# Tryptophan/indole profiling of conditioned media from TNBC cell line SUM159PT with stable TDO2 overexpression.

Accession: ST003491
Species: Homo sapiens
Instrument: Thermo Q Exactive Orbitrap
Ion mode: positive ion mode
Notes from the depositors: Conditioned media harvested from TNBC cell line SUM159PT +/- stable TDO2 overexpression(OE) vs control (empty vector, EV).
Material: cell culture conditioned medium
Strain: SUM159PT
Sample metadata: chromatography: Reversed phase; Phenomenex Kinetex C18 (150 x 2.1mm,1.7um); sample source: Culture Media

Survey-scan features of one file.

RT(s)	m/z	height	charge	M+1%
230	92.037	8.5e4	-	-
230	173.030	5.8e5	-	-
230	111.023	5.7e5	-	-
230	154.985	5.7e5	-	-
230	241.883	5.6e5	-	-
230	170.961	4.4e5	-	-
230	325.937	3.0e5	-	-
230	140.021	2.2e5	-	-
230	156.994	2.1e5	-	-
230	171.959	1.8e5	-	-
230	98.016	1.4e5	-	-
230	270.886	1.4e5	-	-
230	202.010	1.3e5	-	-
230	159.986	1.2e5	-	-
230	167.991	1.2e5	-	-
230	89.002	1.2e5	-	-
230	155.003	1.2e5	-	-
230	113.020	1.1e5	-	-
230	92.006	1.0e5	-	-
230	153.033	1.0e5	-	-
230	193.999	8.8e4	-	-
230	166.954	8.1e4	-	-
230	227.015	8.0e4	-	-
230	83.052	7.3e4	-	-
231	284.909	4.5e5	-	-
231	223.974	8.9e4	-	-
231	132.055	8.3e4	-	-
231	165.994	1.4e5	-	-
231	295.941	9.6e4	-	-
231	327.932	9.2e4	-	-
231	348.070	9.1e4	-	-
231	138.480	1.5e5	-	-
231	112.023	1.0e5	-	-
231	110.526	9.9e4	-	-
231	281.913	9.4e4	-	-
232	184.946	6.1e4	-	-
232	323.936	8.1e4	-	-
232	249.434	7.7e4	-	-
232	113.021	6.8e4	-	-
232	211.003	5.8e4	-	-
